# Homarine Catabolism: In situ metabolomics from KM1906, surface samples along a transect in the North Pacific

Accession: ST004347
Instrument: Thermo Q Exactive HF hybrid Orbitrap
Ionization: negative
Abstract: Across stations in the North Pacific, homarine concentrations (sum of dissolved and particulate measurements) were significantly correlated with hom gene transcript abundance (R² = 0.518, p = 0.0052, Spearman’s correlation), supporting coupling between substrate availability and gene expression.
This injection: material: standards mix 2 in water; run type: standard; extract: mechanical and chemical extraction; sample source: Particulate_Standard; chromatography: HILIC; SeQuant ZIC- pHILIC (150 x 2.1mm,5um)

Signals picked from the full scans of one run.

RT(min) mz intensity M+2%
9.56 118.040 9.4e4 -
9.56 150.066 8.6e4 -
9.57 305.124 7.9e4 -
9.57 491.058 4.4e4 -
9.59 92.049 2.3e5 -
9.59 108.031 1.1e5 -
9.59 183.044 1.1e5 -
9.59 123.901 8.5e4 -
9.60 548.177 3.8e5 -
9.60 204.059 2.5e5 -
9.60 243.036 2.1e5 -
9.60 315.033 1.6e5 -
9.60 142.063 1.0e5 -
9.60 93.020 7.9e4 -
9.60 123.927 6.9e4 -
9.62 279.095 1.5e5 -
9.62 663.285 1.3e5 -
9.62 206.163 8.0e4 -
9.63 217.072 2.1e5 -
9.63 103.094 7.0e4 -
9.63 96.969 5.0e4 -
9.65 61.017 3.0e5 -
9.65 227.023 1.4e5 -
9.65 136.051 9.2e4 -
9.65 110.035 5.5e4 -
9.68 94.034 1.5e5 -
9.68 486.158 7.9e4 -
9.68 94.963 6.9e4 -
9.69 171.516 2.4e5 -
9.69 119.034 1.0e5 -
9.69 95.024 7.7e4 -
9.69 284.075 7.6e4 -
9.71 366.023 1.1e5 -
9.71 239.140 1.1e5 -
9.71 336.328 6.1e4 -
9.72 171.932 1.6e5 -
9.72 280.929 1.6e5 -
9.72 445.132 8.5e4 -
9.74 202.072 2.6e5 -
9.74 454.999 1.7e5 -
9.74 627.226 1.0e5 -
9.74 138.952 9.5e4 -
9.74 83.013 8.1e4 -
9.74 137.986 8.0e4 -
9.74 768.209 6.2e4 -
9.74 99.925 5.7e4 -
9.74 198.955 5.7e4 -
9.75 322.115 3.3e5 -
9.75 518.005 1.2e5 -
9.75 63.961 6.3e4 -
9.77 140.958 1.4e5 -
9.77 65.997 9.3e4 -
9.77 459.139 9.1e4 -
9.77 137.035 7.6e4 -
9.77 87.008 7.2e4 -
9.77 240.019 5.3e4 -
9.79 61.001 2.8e5 -
9.79 423.162 1.9e5 -
9.79 384.020 1.6e5 -
9.79 170.996 8.2e4 -
9.79 229.072 7.4e4 -
9.80 129.003 1.1e5 -
9.80 305.108 7.3e4 -
9.83 293.176 1.0e5 -
9.83 107.049 4.3e4 -
9.85 115.075 3.3e5 -
9.85 201.076 1.2e5 -
9.85 369.104 8.5e4 -
9.85 166.050 6.4e4 -
9.86 272.884 3.8e5 -
9.86 341.109 2.9e5 -
9.87 289.070 2.9e5 -
9.87 206.163 8.1e4 -
9.87 265.148 5.3e4 -
9.89 291.067 1.2e5 -
9.89 111.019 4.5e4 -
9.90 373.027 2.2e5 -
9.90 210.932 2.0e5 -
9.92 275.063 2.7e5 -
9.92 128.071 8.6e4 -
9.94 275.075 1.6e5 -
9.94 130.069 1.2e5 -
9.94 184.061 1.2e5 -
9.94 339.905 7.9e4 -
9.94 350.861 6.6e4 -
9.94 283.630 6.1e4 -
9.94 113.023 5.3e4 -
9.95 140.071 2.0e5 -
9.95 316.089 1.5e5 -
9.95 288.909 8.4e4 -
9.95 283.638 7.3e4 -
9.97 295.049 1.2e5 -
9.97 209.934 5.9e4 -
9.98 145.051 2.6e5 -
9.98 68.013 2.5e5 -
9.98 65.013 2.1e5 -
9.98 123.055 1.9e5 -
9.98 82.040 1.7e5 -
9.98 148.051 1.6e5 -
9.98 82.029 1.5e5 -
9.98 163.062 1.5e5 -
9.98 81.045 1.4e5 -
9.98 157.051 1.4e5 -
9.98 105.045 1.2e5 -
9.98 150.066 1.2e5 -
9.98 130.040 1.2e5 -
9.98 255.098 1.0e5 -
9.98 107.024 9.2e4 -
9.98 93.008 8.7e4 -
9.98 94.963 6.0e4 -
9.98 123.878 5.4e4 -
9.98 63.961 5.1e4 -
10.00 156.951 5.2e4 -
10.01 219.052 1.1e5 -
10.01 240.019 1.0e5 -
10.03 61.017 2.3e5 -
10.03 199.007 1.1e5 -
10.03 212.240 1.1e5 -
10.03 408.118 8.2e4 -
10.03 61.036 6.5e4 -
10.04 227.023 1.0e5 -
10.04 370.869 7.9e4 -
10.04 99.925 6.8e4 -
10.04 96.008 4.9e4 -
10.06 578.188 3.3e5 -
10.06 88.039 2.7e5 -
10.06 129.055 9.2e4 -
10.06 312.899 7.7e4 -
10.07 336.899 7.0e4 -
10.09 473.283 1.5e5 -
10.09 281.249 1.0e5 -
10.09 339.200 7.3e4 -
10.09 137.986 5.2e4 -
10.10 211.912 2.8e5 -
10.10 233.991 7.5e4 -
10.10 180.958 6.5e4 -
10.12 209.975 1.0e5 -
10.12 94.931 9.7e4 -
10.12 212.018 9.7e4 -
10.12 329.980 6.7e4 -
10.12 294.889 5.4e4 -
10.13 219.175 9.7e4 -
10.15 115.003 2.1e5 -
10.15 155.017 1.2e5 -
10.15 175.999 1.0e5 -
10.15 147.029 8.4e4 -
10.15 168.049 6.7e4 -
10.16 405.961 3.4e5 -
10.16 80.916 8.9e4 -
10.18 193.998 3.2e5 -
10.18 227.202 7.0e4 -
10.18 194.939 5.5e4 -
10.19 146.024 7.5e4 -
10.19 123.901 6.1e4 -
10.19 195.995 5.4e4 -
10.19 483.938 5.4e4 -
10.19 274.881 4.5e4 -
10.21 136.051 1.5e5 -
10.21 163.062 1.5e5 -
10.21 65.997 1.3e5 -
10.21 148.051 1.2e5 -
10.21 82.040 1.2e5 -
10.21 110.035 9.6e4 -
10.21 157.051 9.5e4 -
10.21 105.045 8.8e4 -
10.21 107.043 8.4e4 -
10.21 107.024 7.9e4 -
10.21 78.973 4.7e4 -
10.22 328.983 7.3e4 -
10.22 112.998 6.0e4 -
10.25 331.556 3.6e5 -
10.27 297.153 4.9e4 -
10.29 151.039 8.9e4 -
10.30 273.989 8.5e4 -
10.30 118.926 6.4e4 -
10.32 82.029 1.5e5 -
10.32 159.066 1.3e5 -
10.32 370.869 7.8e4 -
10.32 135.035 7.1e4 -
10.32 95.028 6.7e4 -
10.33 169.050 9.7e4 -
10.33 167.057 5.2e4 -
10.33 123.945 4.8e4 -
10.35 133.984 1.7e5 -
10.35 332.057 1.1e5 -
10.35 212.018 9.5e4 -
10.35 63.961 6.2e4 -
10.35 350.861 6.0e4 -
10.36 157.011 1.0e5 -
10.36 107.049 6.5e4 -
10.36 158.016 4.8e4 -
10.38 273.883 1.1e5 -
10.39 665.121 1.6e5 -
10.39 125.060 9.9e4 -
10.39 293.176 8.7e4 -
10.39 112.998 6.4e4 -
10.41 233.924 2.0e5 -
10.41 148.051 1.1e5 -
10.41 123.923 5.3e4 -
10.42 121.029 3.0e5 -
